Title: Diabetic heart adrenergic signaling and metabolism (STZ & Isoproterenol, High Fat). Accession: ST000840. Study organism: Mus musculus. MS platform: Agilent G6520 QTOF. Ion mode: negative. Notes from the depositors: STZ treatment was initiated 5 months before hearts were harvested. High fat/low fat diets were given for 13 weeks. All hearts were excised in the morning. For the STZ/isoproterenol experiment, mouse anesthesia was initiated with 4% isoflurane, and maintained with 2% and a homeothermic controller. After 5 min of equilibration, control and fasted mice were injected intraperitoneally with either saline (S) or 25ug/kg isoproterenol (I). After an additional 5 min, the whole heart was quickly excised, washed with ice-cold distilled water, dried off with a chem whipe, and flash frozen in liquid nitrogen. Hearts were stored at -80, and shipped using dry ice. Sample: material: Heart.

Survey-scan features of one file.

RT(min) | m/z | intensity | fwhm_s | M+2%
26.63 | 595.327 | 6.1e2 | 11 | -
26.63 | 746.370 | 6.1e2 | 13 | -
26.63 | 832.391 | 6.0e2 | 11 | -
26.65 | 608.375 | 1.2e3 | 19 | -
26.65 | 655.352 | 9.4e2 | 22 | -
26.65 | 738.371 | 8.6e2 | 5 | -
26.65 | 785.391 | 8.5e2 | 10 | -
26.65 | 847.418 | 8.4e2 | 21 | -
26.65 | 625.350 | 8.3e2 | 16 | -
26.65 | 276.935 | 8.0e2 | 19 | -
26.65 | 601.321 | 8.0e2 | 18 | -
26.65 | 600.322 | 7.7e2 | 24 | -
26.65 | 801.395 | 7.5e2 | 12 | -
26.65 | 857.421 | 7.2e2 | 16 | -
26.65 | 903.437 | 7.2e2 | 11 | -
26.65 | 829.410 | 7.2e2 | 8 | -
26.65 | 796.409 | 7.1e2 | 12 | -
26.65 | 750.360 | 6.3e2 | 16 | -
26.65 | 803.374 | 6.3e2 | 9 | -
26.65 | 909.447 | 5.7e2 | 13 | -
26.67 | 691.362 | 1.1e3 | 21 | -
26.67 | 490.297 | 1.0e3 | 13 | -
26.67 | 790.359 | 8.1e2 | 6 | -
26.67 | 831.407 | 8.0e2 | 10 | -
26.67 | 230.920 | 8.0e2 | 10 | -
26.67 | 249.035 | 7.5e2 | 5 | -
26.67 | 805.381 | 7.2e2 | 8 | -
26.67 | 684.338 | 7.1e2 | 8 | -
26.67 | 549.282 | 7.0e2 | 6 | -
26.67 | 532.309 | 6.9e2 | 22 | -
26.67 | 563.334 | 6.0e2 | 14 | -
26.67 | 255.826 | 6.0e2 | 15 | -
26.67 | 815.403 | 5.9e2 | 12 | -
26.68 | 791.391 | 1.2e3 | 24 | 80
26.68 | 293.892 | 1.2e3 | 25 | -
26.68 | 548.299 | 8.3e2 | 20 | -
26.68 | 504.302 | 8.3e2 | 26 | -
26.68 | 901.443 | 7.4e2 | 13 | -
26.68 | 770.374 | 6.4e2 | 14 | -
26.68 | 660.379 | 6.3e2 | 9 | -
26.68 | 885.434 | 6.2e2 | 12 | -
26.68 | 544.311 | 5.9e2 | 18 | -
26.68 | 547.318 | 5.7e2 | 7 | -
26.68 | 820.414 | 5.7e2 | 12 | -
26.70 | 700.382 | 1.1e3 | 25 | -
26.70 | 314.909 | 1.1e3 | 10 | -
26.70 | 849.416 | 8.7e2 | 29 | -
26.70 | 192.071 | 8.5e2 | 19 | -
26.70 | 339.036 | 7.5e2 | 17 | -
26.70 | 516.310 | 7.1e2 | 19 | -
26.70 | 939.448 | 6.9e2 | 10 | -
26.70 | 883.428 | 6.7e2 | 11 | -
26.70 | 745.376 | 5.7e2 | 8 | -
26.72 | 275.220 | 1.2e3 | 29 | -
26.72 | 450.305 | 1.0e3 | 24 | -
26.72 | 811.406 | 9.7e2 | 27 | -
26.72 | 470.262 | 8.5e2 | 8 | -
26.72 | 278.155 | 8.0e2 | 32 | -
26.72 | 665.337 | 7.7e2 | 9 | -
26.72 | 316.884 | 7.1e2 | 7 | -
26.72 | 420.252 | 6.5e2 | 7 | -
26.72 | 747.374 | 5.9e2 | 15 | -
26.72 | 566.319 | 5.9e2 | 10 | -
26.72 | 216.918 | 5.8e2 | 15 | -
26.72 | 543.304 | 5.8e2 | 7 | -
26.73 | 737.368 | 1.3e3 | 22 | -
26.73 | 513.293 | 1.1e3 | 33 | -
26.73 | 451.303 | 7.7e2 | 13 | -
26.73 | 641.342 | 6.3e2 | 14 | -
26.73 | 768.382 | 6.2e2 | 7 | -
26.73 | 667.353 | 6.1e2 | 6 | -
26.75 | 517.279 | 1.1e3 | 8 | -
26.75 | 338.898 | 9.7e2 | 37 | -
26.75 | 235.925 | 8.5e2 | 19 | -
26.75 | 849.402 | 7.9e2 | 16 | -
26.75 | 332.915 | 7.4e2 | 18 | -
26.75 | 364.240 | 7.0e2 | 12 | -
26.75 | 789.369 | 7.0e2 | 14 | -
26.75 | 625.361 | 6.8e2 | 6 | -
26.75 | 470.254 | 6.2e2 | 8 | -
26.77 | 462.284 | 1.1e3 | 11 | -
26.77 | 626.345 | 7.0e2 | 6 | -
26.77 | 740.387 | 6.3e2 | 13 | -
26.77 | 741.385 | 5.9e2 | 13 | -
26.77 | 1010.009 | 5.8e2 | 5 | -
26.77 | 794.396 | 5.6e2 | 14 | -
26.78 | 291.063 | 1.1e3 | 10 | -
26.78 | 445.281 | 9.5e2 | 14 | -
26.78 | 711.352 | 8.0e2 | 19 | -
26.78 | 383.070 | 7.8e2 | 12 | -
26.78 | 455.137 | 7.4e2 | 13 | -
26.78 | 350.859 | 7.4e2 | 9 | -
26.78 | 710.366 | 5.9e2 | 8 | -
26.78 | 686.379 | 5.7e2 | 14 | -
26.78 | 514.291 | 5.6e2 | 14 | -
26.80 | 448.274 | 1.1e3 | 25 | -
26.80 | 755.403 | 9.6e2 | 6 | -
26.80 | 349.025 | 8.8e2 | 9 | -
26.80 | 674.367 | 8.6e2 | 17 | -
26.80 | 419.265 | 8.0e2 | 9 | -
26.80 | 316.890 | 5.7e2 | 12 | -
26.80 | 379.916 | 5.7e2 | 6 | -
26.82 | 408.282 | 1.2e3 | 49 | -
26.82 | 273.884 | 1.1e3 | 115 | -
26.82 | 314.908 | 1.0e3 | 85 | -
26.82 | 442.131 | 9.5e2 | 6 | -
26.82 | 505.276 | 8.7e2 | 10 | -
26.82 | 299.820 | 8.0e2 | 56 | -
26.82 | 474.844 | 6.9e2 | 28 | -
26.82 | 548.295 | 5.6e2 | 13 | -
26.83 | 230.987 | 1.3e3 | 15 | -
26.83 | 509.132 | 1.2e3 | 10 | -
26.83 | 453.001 | 9.4e2 | 15 | -
26.83 | 565.114 | 9.2e2 | 9 | -
26.83 | 529.295 | 8.3e2 | 42 | -
26.83 | 261.131 | 6.4e2 | 18 | -
26.85 | 429.007 | 1.3e3 | 10 | -
26.85 | 361.191 | 1.1e3 | 30 | -
26.85 | 117.039 | 7.9e2 | 9 | -
26.85 | 365.223 | 6.5e2 | 8 | -
26.85 | 739.375 | 6.2e2 | 13 | -
26.85 | 639.331 | 5.8e2 | 23 | -
26.85 | 397.866 | 5.8e2 | 19 | -
26.86 | 582.367 | 1.0e3 | 20 | -
26.86 | 318.888 | 9.7e2 | 39 | -
26.86 | 347.208 | 7.5e2 | 10 | -
26.86 | 996.010 | 7.2e2 | 38 | -
26.86 | 257.821 | 6.1e2 | 9 | -
26.86 | 647.366 | 5.9e2 | 9 | -
26.88 | 517.281 | 7.9e2 | 8 | -
26.88 | 304.172 | 7.1e2 | 45 | -
26.88 | 239.062 | 6.8e2 | 5 | -
26.88 | 255.822 | 6.6e2 | 10 | -
26.88 | 666.337 | 6.6e2 | 8 | -
26.88 | 431.270 | 6.3e2 | 7 | -
26.90 | 365.227 | 7.2e2 | 24 | -
26.90 | 693.973 | 6.8e2 | 51 | -
26.90 | 346.073 | 6.7e2 | 10 | -
26.91 | 473.282 | 1.3e3 | 21 | -
26.91 | 391.249 | 6.7e2 | 11 | -
26.91 | 502.266 | 6.2e2 | 9 | -
26.93 | 445.288 | 9.4e2 | 8 | -
26.93 | 270.902 | 8.1e2 | 17 | -
26.93 | 315.249 | 6.3e2 | 12 | -
26.95 | 111.002 | 8.5e2 | 24 | -
26.95 | 663.343 | 8.0e2 | 14 | -
26.95 | 315.257 | 7.0e2 | 9 | -
26.95 | 364.232 | 5.8e2 | 5 | -
26.96 | 1100.286 | 1.3e3 | 7 | -
26.96 | 394.977 | 1.0e3 | 8 | -
26.96 | 185.156 | 8.7e2 | 8 | -
26.96 | 230.917 | 7.7e2 | 58 | -
26.96 | 297.821 | 7.7e2 | 25 | -
26.96 | 691.375 | 6.7e2 | 12 | -
26.96 | 625.351 | 6.6e2 | 12 | -
26.98 | 978.139 | 6.8e2 | 7 | -
26.98 | 735.377 | 6.6e2 | 9 | -
26.98 | 1100.653 | 6.2e2 | 7 | -
27.00 | 321.076 | 7.5e2 | 10 | -
27.00 | 327.027 | 6.4e2 | 20 | -
27.00 | 504.295 | 5.8e2 | 13 | -
27.00 | 605.339 | 5.7e2 | 6 | -
27.03 | 260.921 | 1.2e3 | 90 | -
27.03 | 192.071 | 7.6e2 | 18 | -
27.03 | 1123.682 | 5.7e2 | 9 | -
27.05 | 1083.913 | 1.0e3 | 14 | -
27.05 | 592.329 | 6.8e2 | 6 | -
27.05 | 365.226 | 6.6e2 | 24 | -
27.05 | 291.091 | 6.4e2 | 12 | -
27.06 | 1084.020 | 1.1e3 | 10 | -
27.06 | 977.795 | 1.1e3 | 7 | -
27.06 | 977.921 | 9.7e2 | 13 | -
27.06 | 318.882 | 8.1e2 | 16 | -
27.06 | 963.922 | 7.9e2 | 9 | -
27.08 | 1084.162 | 1.1e3 | 13 | -
27.08 | 311.910 | 8.4e2 | 22 | -
27.08 | 423.044 | 7.2e2 | 5 | -
27.08 | 517.288 | 6.8e2 | 14 | -
27.08 | 255.823 | 6.1e2 | 25 | -
27.10 | 479.299 | 1.0e3 | 16 | -
27.10 | 293.178 | 8.9e2 | 12 | -
27.10 | 1099.781 | 8.7e2 | 8 | -
27.10 | 391.269 | 7.8e2 | 9 | -
27.10 | 358.880 | 6.6e2 | 22 | -
27.10 | 513.293 | 6.3e2 | 14 | -
27.11 | 174.060 | 1.2e3 | 81 | -
27.11 | 1100.513 | 1.0e3 | 6 | -
27.11 | 276.933 | 8.8e2 | 11 | -
27.11 | 408.158 | 8.6e2 | 9 | -
27.11 | 268.902 | 7.4e2 | 16 | -
27.11 | 490.289 | 7.0e2 | 17 | -
27.11 | 963.582 | 6.9e2 | 12 | -
27.11 | 958.245 | 6.8e2 | 12 | -
27.11 | 316.886 | 6.7e2 | 8 | -
27.13 | 488.276 | 8.0e2 | 13 | -
27.13 | 334.145 | 7.3e2 | 11 | -
27.13 | 1123.539 | 7.2e2 | 18 | -
27.15 | 959.974 | 1.2e3 | 51 | -
27.15 | 977.817 | 9.3e2 | 16 | -
27.15 | 302.929 | 8.7e2 | 103 | -
